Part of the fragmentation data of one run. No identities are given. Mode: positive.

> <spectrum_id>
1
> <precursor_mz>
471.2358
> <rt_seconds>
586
142.938 = 16%
347.249 = 2%
391.275 = 6%
471.235 = 100%

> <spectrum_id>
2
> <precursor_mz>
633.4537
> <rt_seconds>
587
283.263 = 2%
633.455 = 100%

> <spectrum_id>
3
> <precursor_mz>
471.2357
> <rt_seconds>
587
142.938 = 24%
391.278 = 5%
471.235 = 100%

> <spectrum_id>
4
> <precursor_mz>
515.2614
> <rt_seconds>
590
142.938 = 11%
347.247 = 1%
395.310 = 5%
435.308 = 4%
436.305 = 2%
457.341 = 2%
515.261 = 100%

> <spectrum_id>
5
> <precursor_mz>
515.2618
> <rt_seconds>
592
133.087 = 4%
142.940 = 14%
239.147 = 4%
395.313 = 9%
396.316 = 4%
435.307 = 6%
515.261 = 100%

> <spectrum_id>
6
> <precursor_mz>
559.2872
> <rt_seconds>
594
142.940 = 3%
439.334 = 8%
479.332 = 5%
556.361 = 5%
559.285 = 100%

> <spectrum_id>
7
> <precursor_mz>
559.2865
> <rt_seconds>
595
142.938 = 5%
439.338 = 6%
440.339 = 4%
479.327 = 3%
555.859 = 2%
559.287 = 100%

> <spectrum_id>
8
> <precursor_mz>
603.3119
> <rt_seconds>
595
483.364 = 7%
484.362 = 3%
523.358 = 2%
524.353 = 2%
603.314 = 100%

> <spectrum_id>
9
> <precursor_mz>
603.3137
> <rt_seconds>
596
483.362 = 9%
484.361 = 3%
523.364 = 3%
603.314 = 100%

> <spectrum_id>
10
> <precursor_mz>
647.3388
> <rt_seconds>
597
527.386 = 7%
528.369 = 3%
647.339 = 100%

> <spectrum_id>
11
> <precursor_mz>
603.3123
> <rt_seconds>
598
133.082 = 4%
483.366 = 5%
603.314 = 100%

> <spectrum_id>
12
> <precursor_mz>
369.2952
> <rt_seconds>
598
142.937 = 5%
352.393 = 15%
367.177 = 6%
369.296 = 100%

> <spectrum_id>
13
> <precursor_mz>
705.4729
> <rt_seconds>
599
184.072 = 17%
367.189 = 10%
501.378 = 5%
705.471 = 100%

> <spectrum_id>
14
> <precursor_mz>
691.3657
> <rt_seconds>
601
133.084 = 3%
367.187 = 7%
571.417 = 4%
691.368 = 100%

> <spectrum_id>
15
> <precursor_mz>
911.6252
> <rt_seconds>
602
911.506 = 7%
911.627 = 100%

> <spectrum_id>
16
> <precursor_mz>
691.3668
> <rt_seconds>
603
367.179 = 3%
571.418 = 4%
691.366 = 100%

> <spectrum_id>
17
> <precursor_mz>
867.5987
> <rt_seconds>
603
177.114 = 4%
867.599 = 100%

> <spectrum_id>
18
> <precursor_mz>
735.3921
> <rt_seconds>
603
133.085 = 6%
177.115 = 3%
184.074 = 6%
615.453 = 5%
735.392 = 100%

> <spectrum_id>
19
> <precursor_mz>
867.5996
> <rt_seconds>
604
133.084 = 2%
867.601 = 100%

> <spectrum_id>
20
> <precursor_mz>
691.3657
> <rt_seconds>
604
367.187 = 2%
571.412 = 3%
572.427 = 3%
691.366 = 100%

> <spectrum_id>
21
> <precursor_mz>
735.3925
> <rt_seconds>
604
615.450 = 3%
735.393 = 100%

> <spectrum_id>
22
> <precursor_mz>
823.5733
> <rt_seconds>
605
823.444 = 24%
823.573 = 100%

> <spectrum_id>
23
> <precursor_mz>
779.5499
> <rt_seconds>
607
133.085 = 1%
184.074 = 3%
679.489 = 1%
779.549 = 100%

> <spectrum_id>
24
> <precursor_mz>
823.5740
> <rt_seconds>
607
823.442 = 53%
823.576 = 100%

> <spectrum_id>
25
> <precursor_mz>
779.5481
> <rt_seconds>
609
133.085 = 1%
184.071 = 3%
779.549 = 100%

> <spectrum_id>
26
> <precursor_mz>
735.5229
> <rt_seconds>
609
184.075 = 1%
735.523 = 100%

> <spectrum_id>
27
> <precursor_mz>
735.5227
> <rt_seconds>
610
133.088 = 1%
184.073 = 1%
735.522 = 100%

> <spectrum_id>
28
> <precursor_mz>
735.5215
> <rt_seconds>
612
133.084 = 1%
184.073 = 2%
650.418 = 1%
735.522 = 100%

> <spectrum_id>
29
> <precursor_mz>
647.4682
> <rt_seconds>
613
646.411 = 1%
647.344 = 1%
647.469 = 100%

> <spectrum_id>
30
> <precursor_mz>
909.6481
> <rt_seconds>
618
174.155 = 3%
909.647 = 100%

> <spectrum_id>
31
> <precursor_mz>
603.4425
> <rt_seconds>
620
603.316 = 5%
603.442 = 100%
603.540 = 15%

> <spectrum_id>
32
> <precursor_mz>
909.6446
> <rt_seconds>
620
909.648 = 100%

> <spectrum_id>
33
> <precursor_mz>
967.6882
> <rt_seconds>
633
173.152 = 3%
967.688 = 100%

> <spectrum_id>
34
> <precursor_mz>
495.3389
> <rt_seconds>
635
495.339 = 100%

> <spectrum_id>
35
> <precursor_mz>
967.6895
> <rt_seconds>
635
967.692 = 100%

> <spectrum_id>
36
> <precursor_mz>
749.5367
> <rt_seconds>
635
749.540 = 100%

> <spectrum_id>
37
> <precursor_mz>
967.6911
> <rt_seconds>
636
173.154 = 4%
967.692 = 100%

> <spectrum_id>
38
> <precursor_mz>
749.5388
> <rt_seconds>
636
749.540 = 100%

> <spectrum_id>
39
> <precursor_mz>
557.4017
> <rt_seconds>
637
555.375 = 5%
557.400 = 100%

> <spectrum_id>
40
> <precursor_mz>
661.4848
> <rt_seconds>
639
661.485 = 100%

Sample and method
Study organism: Homo sapiens
Mass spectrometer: maXis
Preparation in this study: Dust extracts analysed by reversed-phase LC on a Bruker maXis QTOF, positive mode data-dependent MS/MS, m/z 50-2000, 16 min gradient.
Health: no asthma
Material: child mattress dust
Data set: Mattress Dust
Tags: asthma
